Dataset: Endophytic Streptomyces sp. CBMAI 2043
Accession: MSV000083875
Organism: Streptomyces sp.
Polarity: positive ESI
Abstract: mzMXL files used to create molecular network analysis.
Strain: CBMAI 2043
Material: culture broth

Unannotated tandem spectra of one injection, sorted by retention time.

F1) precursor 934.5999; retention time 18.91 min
strong (>30%): 934.609
weak (<5%): 460.284 535.951 561.291 608.342 693.206 793.510 851.967 891.176 906.614

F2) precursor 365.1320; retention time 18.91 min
strong (>30%): 365.135
medium (5-30%): 99.078 127.019 147.082 163.078 181.095 188.144 199.147 209.109 213.164 231.062 243.098 245.103 285.044 327.228 347.183
weak (<5%): 59.048 74.099 105.070 121.063 129.072 143.005 195.033 201.046 208.136 230.043 231.083 236.149 247.093 267.069 278.136 279.067 281.059 286.177 305.232 329.231

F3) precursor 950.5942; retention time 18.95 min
strong (>30%): 950.603
weak (<5%): 147.098 506.077 549.372 696.441

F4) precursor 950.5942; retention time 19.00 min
strong (>30%): 950.604
weak (<5%): 565.353 784.103 807.512 837.517 885.098 907.615 908.596 922.612 945.014

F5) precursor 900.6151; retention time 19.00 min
strong (>30%): 900.625
weak (<5%): 631.156 631.453 801.553

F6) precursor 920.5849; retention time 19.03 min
strong (>30%): 920.594
weak (<5%): 263.175 525.081 677.235 687.322 806.465 829.629

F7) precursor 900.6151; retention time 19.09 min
strong (>30%): 900.622
weak (<5%): 237.154 277.085 562.106 589.017 590.897 642.862 653.060 674.450 787.244 805.925 820.761

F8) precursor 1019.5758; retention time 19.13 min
strong (>30%): 934.610 935.613
medium (5-30%): 936.616
weak (<5%): 937.617

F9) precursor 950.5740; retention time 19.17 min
strong (>30%): 950.584

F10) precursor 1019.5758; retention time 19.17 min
strong (>30%): 934.609 935.611
medium (5-30%): 936.614
weak (<5%): 475.789 937.618 973.565

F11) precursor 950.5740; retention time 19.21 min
strong (>30%): 950.584

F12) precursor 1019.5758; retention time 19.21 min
strong (>30%): 934.610 935.613
medium (5-30%): 936.613
weak (<5%): 475.791 476.296 937.618 973.566

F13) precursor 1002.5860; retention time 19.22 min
strong (>30%): 956.591 957.594
medium (5-30%): 934.609 935.613 958.598 966.547
weak (<5%): 967.547

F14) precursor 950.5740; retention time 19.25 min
strong (>30%): 950.583
weak (<5%): 516.043

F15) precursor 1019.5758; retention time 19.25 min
strong (>30%): 934.609 935.612
medium (5-30%): 936.615
weak (<5%): 937.620 973.565 974.567

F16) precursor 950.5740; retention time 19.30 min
strong (>30%): 950.583
weak (<5%): 140.065 738.516 883.245 894.211 946.672

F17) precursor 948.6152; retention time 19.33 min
strong (>30%): 948.627

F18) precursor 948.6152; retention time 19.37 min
strong (>30%): 948.627

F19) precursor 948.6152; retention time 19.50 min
strong (>30%): 948.627

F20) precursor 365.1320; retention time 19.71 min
strong (>30%): 365.137
medium (5-30%): 70.064 71.086 76.022 101.024 101.059 110.108 121.041 125.109 150.052 151.074 161.122 165.055 169.162 174.057 177.015 191.162 243.099 257.044 279.094 280.067 281.109 286.008 328.147 341.270 347.229 348.142
weak (<5%): 62.984 155.141 211.064 220.134 238.177 301.097 319.148 345.106 349.319

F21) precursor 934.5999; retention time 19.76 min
strong (>30%): 934.609
weak (<5%): 121.044 448.289 514.090 538.208 541.139 584.789 609.406 630.720 644.968 645.274 648.721 650.274 653.952 710.431 710.463 761.739 808.911 834.487 845.555 848.493 851.963 852.977 891.972 893.105 899.301 906.616 929.579 930.817 931.662

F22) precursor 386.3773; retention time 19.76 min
strong (>30%): 75.025 386.381
medium (5-30%): 102.072 120.084 137.132 305.045
weak (<5%): 57.070 72.078 77.006 77.023 88.037 88.058 104.052 106.068 111.114 116.088 133.089 166.190 183.091 210.147 214.042 218.878 243.077 263.131 265.012 276.194 279.070 281.142 291.152 301.865 306.049 314.192 325.324 344.145 347.260 348.253

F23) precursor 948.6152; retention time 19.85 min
strong (>30%): 948.626
weak (<5%): 107.967 337.221 467.019 489.247 509.876 534.942 552.357 557.145 584.031 695.035 849.584 944.133

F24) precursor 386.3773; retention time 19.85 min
strong (>30%): 75.026 386.381
medium (5-30%): 104.052 120.087 234.161 305.046 324.062
weak (<5%): 58.066 72.081 77.005 78.006 88.058 89.060 93.035 102.073 111.056 113.079 116.088 118.096 120.065 122.066 133.087 175.057 191.105 210.151 223.062 246.225 255.135 262.108 265.021 270.931 273.938 286.142 289.040 346.997 351.215

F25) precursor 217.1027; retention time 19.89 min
strong (>30%): 217.104
medium (5-30%): 56.965 83.084 96.087 96.961 106.007 114.969 124.966 136.077 145.104 159.080 177.112 191.105 203.085 203.142 204.927
weak (<5%): 96.936 121.105 131.091 134.926 135.082 149.045 161.104 205.124

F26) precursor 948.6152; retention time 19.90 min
strong (>30%): 948.627
weak (<5%): 140.872 573.856 581.754 611.161 625.824 645.276 659.969 661.344 711.077 804.914 805.306 845.203 859.842 921.634 942.231

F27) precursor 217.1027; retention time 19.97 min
strong (>30%): 96.960 217.105
medium (5-30%): 69.070 79.053 83.087 85.064 93.069 95.971 97.065 97.099 112.075 116.976 119.034 123.082 124.966 127.073 131.087 163.076 173.145 182.078 203.076
weak (<5%): 121.090 130.088 135.115 148.021 149.060 188.069

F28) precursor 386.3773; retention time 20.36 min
strong (>30%): 75.026 386.381
medium (5-30%): 104.052 113.079 120.084
weak (<5%): 72.080 75.969 76.027 77.022 88.058 89.059 93.038 99.061 102.073 118.085 122.062 151.112 193.156 199.135 231.103 241.179 249.108 249.225 261.026 273.103 287.254 315.088 331.186 331.331 342.318 343.189 343.317 345.145 347.183 349.346 359.182

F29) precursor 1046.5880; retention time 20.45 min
strong (>30%): 1046.598
weak (<5%): 139.914 288.920 463.902 517.024 532.311 626.089 631.110 643.316 746.487 768.340 771.849 890.792 907.084 909.293 950.165 1007.277 1019.657 1029.677 1030.681 1032.690 1039.789 1040.402 1044.163

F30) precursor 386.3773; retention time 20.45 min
strong (>30%): 75.026 386.381
medium (5-30%): 93.037 102.072 106.071 120.084 122.062
weak (<5%): 58.994 61.009 74.096 81.070 83.087 86.955 97.100 104.052 105.052 107.088 116.088 119.088 121.082 125.098 130.057 133.085 143.912 171.100 200.082 210.151 243.100 247.093 261.104 325.334 346.096 347.177 359.182 371.104 371.357

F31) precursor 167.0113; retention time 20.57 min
strong (>30%): 92.048 128.026
medium (5-30%): 65.038 93.058 129.029 130.023
weak (<5%): 66.035 72.046 84.959 98.982

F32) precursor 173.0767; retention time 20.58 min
strong (>30%): 72.078 72.985 87.043 156.123
medium (5-30%): 51.940 59.062 83.085 93.081 106.996 132.906 155.064

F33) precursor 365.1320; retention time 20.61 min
strong (>30%): 365.135
medium (5-30%): 59.059 98.982 110.072 127.018 145.026 148.081 211.039 325.158 326.169 354.370
weak (<5%): 57.056 62.023 120.043 129.985 141.091 171.102 176.069 195.039 224.888 237.149 255.002 260.128 281.153 285.077 285.243 290.054 309.201 324.216 325.205 349.183

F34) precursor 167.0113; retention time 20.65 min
strong (>30%): 92.050 128.026
medium (5-30%): 65.038 93.057 129.029 130.023
weak (<5%): 67.934 82.066 84.960

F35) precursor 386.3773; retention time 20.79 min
strong (>30%): 75.026 386.381
medium (5-30%): 76.026 99.043 102.073 104.053 120.086
weak (<5%): 61.011 77.029 83.085 88.056 89.044 95.015 95.049 101.063 109.101 116.088 122.064 136.024 202.997 210.011 211.007 221.130 244.098 253.173 270.250 293.208 310.771 333.177 344.221 348.181 349.348 359.353 360.331 368.374

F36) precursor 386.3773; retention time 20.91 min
strong (>30%): 75.026 386.381
medium (5-30%): 102.072 122.064
weak (<5%): 58.065 71.049 72.081 76.025 86.098 88.057 89.060 102.094 104.052 114.081 118.070 120.084 133.087 149.096 156.890 217.041 221.140 238.076 260.089 288.915 297.169 322.307 340.074 342.210 347.180 347.325 369.373 373.183

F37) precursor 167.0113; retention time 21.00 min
strong (>30%): 128.026
medium (5-30%): 65.038 92.049 93.056 129.030 130.024
weak (<5%): 84.959 94.060 98.062 98.984

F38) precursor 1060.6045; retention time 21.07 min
strong (>30%): 1060.618
weak (<5%): 1016.587

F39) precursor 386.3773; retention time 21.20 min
strong (>30%): 75.026 386.380
medium (5-30%): 102.073 120.084
weak (<5%): 61.009 70.064 76.030 77.025 78.008 88.059 90.976 104.055 106.049 111.041 115.073 116.088 118.085 122.063 124.043 134.098 217.158 265.210 269.249 341.199 347.183 361.143

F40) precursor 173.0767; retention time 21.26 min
strong (>30%): 75.025 87.062 104.031 118.085 132.003 133.062 133.089 148.089
medium (5-30%): 114.093 119.071 121.033 147.078 149.024
weak (<5%): 86.064
